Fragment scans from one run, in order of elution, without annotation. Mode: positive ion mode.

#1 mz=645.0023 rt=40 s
peak 462.1035 I=1.000; peak 129.0510 I=0.687; peak 594.1194 I=0.687; peak 83.0186 I=0.604; peak 423.0503 I=0.583; peak 326.3979 I=0.500; peak 485.8299 I=0.458; peak 597.6105 I=0.438; peak 544.7545 I=0.396; peak 287.9534 I=0.375

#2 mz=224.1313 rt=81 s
peak 224.1288 I=1.000; peak 121.0623 I=0.148; peak 125.1018 I=0.135; peak 159.9670 I=0.126; peak 120.0597 I=0.102; peak 207.0679 I=0.102; peak 174.9890 I=0.098; peak 202.0091 I=0.092; peak 206.9492 I=0.089; peak 177.0535 I=0.074

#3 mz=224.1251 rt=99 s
peak 173.1127 I=1.000; peak 93.0673 I=0.945; peak 198.1321 I=0.917; peak 219.1433 I=0.917; peak 190.9623 I=0.889; peak 109.1008 I=0.778; peak 149.0240 I=0.750; peak 201.0407 I=0.750; peak 141.9624 I=0.722; peak 172.1056 I=0.694

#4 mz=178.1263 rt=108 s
peak 178.1226 I=1.000; peak 119.0497 I=0.336; peak 148.9755 I=0.053; peak 146.9651 I=0.047; peak 133.1012 I=0.036; peak 121.0668 I=0.024

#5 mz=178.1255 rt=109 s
peak 178.1224 I=1.000; peak 119.0472 I=0.060; peak 91.0572 I=0.058; peak 167.0193 I=0.051; peak 108.9935 I=0.050; peak 92.9760 I=0.048; peak 158.9591 I=0.039; peak 120.0496 I=0.029

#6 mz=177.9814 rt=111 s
peak 119.0495 I=1.000; peak 120.0491 I=0.452; peak 167.0226 I=0.266; peak 175.1926 I=0.266; peak 155.9760 I=0.234; peak 165.9825 I=0.234; peak 171.9491 I=0.185; peak 154.9420 I=0.177

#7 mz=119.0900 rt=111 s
peak 97.0005 I=1.000; peak 119.0923 I=0.928

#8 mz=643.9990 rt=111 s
peak 644.0060 I=1.000; peak 641.0063 I=0.215; peak 631.6344 I=0.140; peak 478.5073 I=0.093; peak 415.9651 I=0.073; peak 546.9400 I=0.073; peak 282.0281 I=0.070; peak 578.7783 I=0.070; peak 602.0123 I=0.070; peak 561.9402 I=0.067

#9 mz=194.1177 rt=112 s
peak 194.1210 I=1.000; peak 170.9751 I=0.201; peak 191.1607 I=0.110; peak 133.0821 I=0.100; peak 178.1188 I=0.100; peak 155.9721 I=0.077; peak 174.9984 I=0.077; peak 172.9699 I=0.074; peak 177.1598 I=0.064; peak 135.0482 I=0.057

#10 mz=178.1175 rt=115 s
peak 128.9486 I=1.000; peak 119.0502 I=0.846; peak 92.0634 I=0.631; peak 137.9645 I=0.538; peak 150.0169 I=0.415; peak 94.0127 I=0.400; peak 171.9495 I=0.339; peak 176.0357 I=0.292

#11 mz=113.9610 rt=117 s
peak 113.9633 I=1.000; peak 90.9462 I=0.556; peak 97.0622 I=0.073; peak 91.0950 I=0.067; peak 100.9433 I=0.053

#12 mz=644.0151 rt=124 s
peak 644.0081 I=1.000; peak 302.8451 I=0.125; peak 602.0273 I=0.115; peak 124.0730 I=0.105; peak 601.9917 I=0.105; peak 434.8642 I=0.102; peak 437.9867 I=0.096; peak 511.2265 I=0.080; peak 312.0157 I=0.077; peak 513.1766 I=0.077

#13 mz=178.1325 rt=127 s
peak 119.0484 I=1.000; peak 149.1029 I=0.269; peak 91.0524 I=0.173

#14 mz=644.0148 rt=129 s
peak 644.0181 I=1.000; peak 611.4302 I=0.107; peak 640.4041 I=0.101; peak 333.9565 I=0.095; peak 475.7658 I=0.089; peak 563.8523 I=0.083; peak 549.0928 I=0.080; peak 640.9959 I=0.077; peak 570.7746 I=0.074; peak 569.9037 I=0.068

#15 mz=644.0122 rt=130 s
peak 644.0067 I=1.000; peak 364.8668 I=0.097; peak 401.7345 I=0.097; peak 421.4982 I=0.097; peak 292.9055 I=0.088; peak 396.9134 I=0.085; peak 202.0723 I=0.082; peak 434.9735 I=0.079; peak 603.8958 I=0.076; peak 288.8754 I=0.073

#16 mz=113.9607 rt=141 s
peak 113.9639 I=1.000; peak 90.9464 I=0.665; peak 100.9433 I=0.217; peak 108.9550 I=0.178

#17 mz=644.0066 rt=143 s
peak 644.0073 I=1.000; peak 640.9982 I=0.136; peak 626.7745 I=0.102; peak 495.8612 I=0.085; peak 256.2359 I=0.080; peak 343.9027 I=0.068; peak 227.2016 I=0.061; peak 542.0122 I=0.061; peak 565.6564 I=0.058; peak 198.9087 I=0.056

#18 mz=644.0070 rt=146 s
peak 644.0106 I=1.000; peak 420.9843 I=0.112; peak 478.6707 I=0.101; peak 565.8490 I=0.086; peak 298.9886 I=0.074; peak 582.0243 I=0.074; peak 176.9321 I=0.071; peak 457.7314 I=0.071; peak 324.0330 I=0.065; peak 351.1297 I=0.065

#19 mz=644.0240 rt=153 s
peak 441.8452 I=1.000; peak 520.3418 I=0.766; peak 641.5093 I=0.744; peak 532.4578 I=0.659; peak 614.7407 I=0.638; peak 424.9048 I=0.617; peak 641.0353 I=0.617; peak 602.1812 I=0.553; peak 440.7324 I=0.532; peak 325.9710 I=0.511

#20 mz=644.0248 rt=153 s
peak 519.9943 I=1.000; peak 640.9879 I=0.973; peak 534.8276 I=0.919; peak 528.6420 I=0.865; peak 419.3483 I=0.838; peak 616.8906 I=0.811; peak 616.4568 I=0.784; peak 328.7994 I=0.757; peak 580.8892 I=0.730; peak 604.7188 I=0.730

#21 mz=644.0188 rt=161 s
peak 644.0103 I=1.000; peak 526.8188 I=0.119; peak 296.9159 I=0.096; peak 332.9138 I=0.092; peak 362.9487 I=0.089; peak 555.0183 I=0.089; peak 422.8846 I=0.083; peak 561.8610 I=0.079; peak 323.8806 I=0.076; peak 565.6386 I=0.076

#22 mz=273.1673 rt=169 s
peak 273.1669 I=1.000; peak 254.8192 I=0.106; peak 249.1020 I=0.097; peak 271.1494 I=0.082; peak 205.0392 I=0.079; peak 251.1450 I=0.079; peak 174.0127 I=0.076; peak 257.1483 I=0.073; peak 98.0584 I=0.061

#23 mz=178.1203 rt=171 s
peak 178.1242 I=1.000; peak 91.0546 I=0.251; peak 119.0490 I=0.124; peak 146.9611 I=0.076; peak 136.9571 I=0.056; peak 155.9759 I=0.054

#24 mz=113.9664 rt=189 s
peak 90.9488 I=1.000; peak 108.9594 I=0.550; peak 100.9444 I=0.468

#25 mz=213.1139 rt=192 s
peak 213.1100 I=1.000; peak 195.1222 I=0.183; peak 125.9858 I=0.152; peak 155.1095 I=0.106; peak 84.9606 I=0.093; peak 133.0877 I=0.081; peak 135.9720 I=0.071; peak 149.9404 I=0.065; peak 162.0085 I=0.065; peak 188.9305 I=0.056

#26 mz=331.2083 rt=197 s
peak 331.2110 I=1.000; peak 329.1941 I=0.176; peak 265.1432 I=0.024; peak 295.1935 I=0.024; peak 245.1888 I=0.022; peak 164.2067 I=0.019; peak 265.0782 I=0.017; peak 307.0142 I=0.017; peak 171.0159 I=0.016; peak 221.9125 I=0.016

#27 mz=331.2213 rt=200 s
peak 329.1959 I=1.000; peak 260.9431 I=0.380; peak 306.9283 I=0.359; peak 227.1915 I=0.326; peak 307.2162 I=0.326; peak 149.1327 I=0.315; peak 229.9234 I=0.283; peak 214.8692 I=0.272; peak 208.8708 I=0.250; peak 282.6958 I=0.250

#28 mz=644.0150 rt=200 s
peak 644.0117 I=1.000; peak 588.0188 I=0.135; peak 471.7496 I=0.110; peak 204.9488 I=0.099; peak 182.0311 I=0.090; peak 77.9667 I=0.082; peak 622.0375 I=0.082; peak 217.0609 I=0.079; peak 641.0084 I=0.073; peak 509.9183 I=0.070

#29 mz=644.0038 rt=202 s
peak 631.2028 I=1.000; peak 224.9509 I=0.949; peak 487.6781 I=0.872; peak 372.8719 I=0.846; peak 554.0961 I=0.820; peak 457.1493 I=0.743; peak 640.8702 I=0.692; peak 334.0528 I=0.667; peak 521.0399 I=0.667; peak 577.2127 I=0.667

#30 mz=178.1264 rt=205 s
peak 119.0504 I=1.000; peak 164.5582 I=0.642; peak 134.7308 I=0.198

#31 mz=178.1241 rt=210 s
peak 178.1231 I=1.000; peak 119.0473 I=0.168; peak 159.9457 I=0.050

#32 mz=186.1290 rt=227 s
peak 163.1172 I=1.000; peak 186.1288 I=0.217; peak 127.0958 I=0.203; peak 181.1258 I=0.147; peak 75.0276 I=0.131; peak 93.0363 I=0.111; peak 145.0959 I=0.097; peak 183.1275 I=0.086; peak 132.9660 I=0.075; peak 164.1200 I=0.072

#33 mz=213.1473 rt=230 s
peak 213.1458 I=1.000; peak 200.1001 I=0.303; peak 185.0426 I=0.135; peak 131.9062 I=0.128; peak 84.9635 I=0.091; peak 169.0564 I=0.091; peak 111.0778 I=0.084; peak 117.9967 I=0.084; peak 177.0201 I=0.081; peak 195.1427 I=0.081

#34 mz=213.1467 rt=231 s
peak 213.1453 I=1.000; peak 152.9544 I=0.131; peak 196.1366 I=0.091; peak 113.0598 I=0.079; peak 131.0858 I=0.079; peak 143.9944 I=0.079; peak 148.9911 I=0.079; peak 170.9188 I=0.069; peak 202.0574 I=0.064; peak 126.9935 I=0.062

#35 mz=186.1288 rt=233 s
peak 163.1142 I=1.000; peak 181.1212 I=0.213; peak 127.0957 I=0.103; peak 107.0536 I=0.098; peak 123.1201 I=0.093; peak 139.0768 I=0.093; peak 140.1480 I=0.085; peak 143.9600 I=0.080; peak 175.0213 I=0.080; peak 181.9590 I=0.078

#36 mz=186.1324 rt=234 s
peak 163.1169 I=1.000; peak 186.1322 I=0.197; peak 181.1331 I=0.191; peak 145.1046 I=0.174; peak 181.1114 I=0.114; peak 161.9736 I=0.108; peak 181.9529 I=0.108; peak 109.1002 I=0.100; peak 77.0077 I=0.094; peak 169.0101 I=0.080

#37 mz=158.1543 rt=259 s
peak 158.1561 I=1.000; peak 102.0921 I=0.106; peak 128.9469 I=0.090; peak 76.9261 I=0.070; peak 125.0016 I=0.066; peak 74.9242 I=0.057; peak 139.1107 I=0.042; peak 115.9562 I=0.040

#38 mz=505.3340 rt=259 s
peak 505.3320 I=1.000; peak 310.0476 I=0.153; peak 172.9168 I=0.131; peak 495.0092 I=0.112; peak 464.9691 I=0.105; peak 471.5031 I=0.105; peak 503.0771 I=0.105; peak 304.1304 I=0.089; peak 99.9877 I=0.077; peak 480.9686 I=0.077

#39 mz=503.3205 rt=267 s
peak 503.3161 I=1.000; peak 445.0305 I=0.102; peak 258.1149 I=0.083; peak 469.2025 I=0.083; peak 440.2152 I=0.073; peak 440.4717 I=0.073; peak 133.1020 I=0.065; peak 251.0762 I=0.065; peak 279.0885 I=0.065; peak 196.9482 I=0.062

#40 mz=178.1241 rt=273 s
peak 178.1230 I=1.000; peak 119.0486 I=0.137; peak 91.0559 I=0.089; peak 130.9977 I=0.082; peak 145.0188 I=0.082; peak 158.9549 I=0.070; peak 123.1155 I=0.048

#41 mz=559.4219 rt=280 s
peak 117.0912 I=1.000; peak 541.4053 I=0.633; peak 175.1298 I=0.594; peak 233.1755 I=0.406; peak 291.2160 I=0.375; peak 466.8102 I=0.234; peak 534.0091 I=0.227; peak 201.0562 I=0.219; peak 348.8785 I=0.219; peak 514.2277 I=0.203

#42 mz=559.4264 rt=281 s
peak 175.1313 I=1.000; peak 541.3944 I=0.961; peak 117.0919 I=0.853; peak 233.1618 I=0.302; peak 513.8407 I=0.256; peak 173.1181 I=0.248; peak 135.1014 I=0.225; peak 307.0190 I=0.225; peak 542.3939 I=0.225; peak 282.1731 I=0.217

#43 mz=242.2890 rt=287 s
peak 85.0997 I=1.000; peak 235.1631 I=0.750; peak 156.9863 I=0.538; peak 183.1340 I=0.461; peak 95.0823 I=0.442; peak 236.9438 I=0.404; peak 180.0871 I=0.327

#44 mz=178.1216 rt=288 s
peak 178.1229 I=1.000; peak 119.0527 I=0.111

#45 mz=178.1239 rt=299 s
peak 178.1250 I=1.000; peak 119.0499 I=0.111; peak 172.9559 I=0.080; peak 118.9195 I=0.070; peak 114.9722 I=0.044

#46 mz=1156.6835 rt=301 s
peak 1156.6921 I=1.000; peak 945.5380 I=0.318; peak 538.3243 I=0.239; peak 184.1666 I=0.190; peak 669.4299 I=0.169; peak 425.2396 I=0.162; peak 556.3383 I=0.148; peak 345.1836 I=0.139; peak 443.2477 I=0.125; peak 201.1286 I=0.095

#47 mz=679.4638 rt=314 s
peak 679.4636 I=1.000; peak 565.9720 I=0.061; peak 221.0339 I=0.049; peak 559.0524 I=0.040; peak 486.9783 I=0.036; peak 462.0368 I=0.035; peak 174.9777 I=0.033; peak 322.7375 I=0.033; peak 662.0377 I=0.033; peak 675.5049 I=0.032

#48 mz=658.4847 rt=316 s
peak 117.0904 I=1.000; peak 175.1323 I=0.516; peak 233.1762 I=0.370; peak 291.2197 I=0.347; peak 100.0834 I=0.156; peak 118.0940 I=0.153; peak 116.0822 I=0.143; peak 658.4875 I=0.130; peak 247.0092 I=0.127; peak 116.8904 I=0.123

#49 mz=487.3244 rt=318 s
peak 487.3270 I=1.000; peak 445.2814 I=0.106; peak 302.9425 I=0.104; peak 442.0531 I=0.090; peak 164.9319 I=0.087; peak 331.2246 I=0.084; peak 421.1797 I=0.078; peak 442.2303 I=0.078; peak 212.0444 I=0.073; peak 353.8405 I=0.070

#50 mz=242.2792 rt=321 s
peak 242.2830 I=1.000; peak 176.9583 I=0.120; peak 99.1175 I=0.089; peak 209.1303 I=0.058; peak 85.1031 I=0.052; peak 227.2077 I=0.050; peak 171.1163 I=0.043; peak 95.0841 I=0.039; peak 239.9924 I=0.033

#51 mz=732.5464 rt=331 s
peak 732.5508 I=1.000; peak 291.2159 I=0.222; peak 255.0305 I=0.215; peak 99.9856 I=0.194; peak 487.3937 I=0.188; peak 339.2270 I=0.174; peak 117.0926 I=0.167; peak 703.3924 I=0.167; peak 715.5325 I=0.167; peak 484.8443 I=0.160

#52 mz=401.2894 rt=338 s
peak 401.2858 I=1.000; peak 399.2726 I=0.133; peak 378.0100 I=0.068; peak 169.9621 I=0.065; peak 394.0446 I=0.058; peak 357.7813 I=0.054; peak 384.1101 I=0.054; peak 192.9487 I=0.053; peak 283.1935 I=0.051; peak 115.9591 I=0.048

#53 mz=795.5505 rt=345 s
peak 795.5405 I=1.000; peak 793.5827 I=0.111; peak 751.1371 I=0.097; peak 747.9376 I=0.091; peak 592.9886 I=0.084; peak 227.1793 I=0.070; peak 342.8809 I=0.067; peak 493.9992 I=0.067; peak 644.9964 I=0.064; peak 189.0450 I=0.060

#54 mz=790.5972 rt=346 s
peak 790.5905 I=1.000; peak 274.2838 I=0.524; peak 746.2881 I=0.524; peak 381.0058 I=0.492; peak 521.0302 I=0.492; peak 117.0912 I=0.475; peak 773.5530 I=0.459; peak 233.1696 I=0.443; peak 335.0522 I=0.443; peak 478.9804 I=0.443

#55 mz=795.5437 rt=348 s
peak 795.5425 I=1.000; peak 99.0828 I=0.029; peak 351.2108 I=0.022; peak 792.5903 I=0.022; peak 791.5820 I=0.021; peak 409.3138 I=0.020; peak 771.9900 I=0.020; peak 435.7539 I=0.017; peak 716.4325 I=0.017; peak 118.0878 I=0.016

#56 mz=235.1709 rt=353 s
peak 235.1716 I=1.000; peak 179.1066 I=0.135; peak 212.8785 I=0.098; peak 207.0257 I=0.092; peak 187.9252 I=0.077; peak 217.1876 I=0.077; peak 124.0889 I=0.074; peak 152.8287 I=0.071; peak 169.9469 I=0.049; peak 216.9194 I=0.049

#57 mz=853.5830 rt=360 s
peak 853.5914 I=1.000; peak 290.0407 I=0.113; peak 777.3717 I=0.106; peak 173.1242 I=0.096; peak 851.5347 I=0.090; peak 850.6585 I=0.084; peak 827.0255 I=0.077; peak 411.2522 I=0.074; peak 793.0200 I=0.074; peak 789.3904 I=0.071

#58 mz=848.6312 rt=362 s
peak 848.6375 I=1.000; peak 117.0906 I=0.350; peak 289.2236 I=0.262; peak 728.9235 I=0.225; peak 133.0958 I=0.219; peak 152.8964 I=0.213; peak 746.1796 I=0.175; peak 142.9492 I=0.162; peak 574.9944 I=0.156; peak 115.0819 I=0.150

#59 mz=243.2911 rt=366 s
peak 243.2892 I=1.000; peak 162.0216 I=0.250; peak 225.2191 I=0.235; peak 85.0995 I=0.221; peak 209.0342 I=0.169; peak 117.0669 I=0.162

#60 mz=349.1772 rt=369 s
peak 349.1810 I=1.000; peak 195.9589 I=0.104; peak 235.0997 I=0.098; peak 259.9939 I=0.086; peak 265.0180 I=0.083; peak 151.1120 I=0.077; peak 225.2607 I=0.071; peak 330.2801 I=0.055; peak 128.1120 I=0.052; peak 304.0699 I=0.052

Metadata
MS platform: maXis
Study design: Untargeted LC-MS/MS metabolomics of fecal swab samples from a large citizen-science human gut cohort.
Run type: blank
Data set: AmericanGut3K dataset
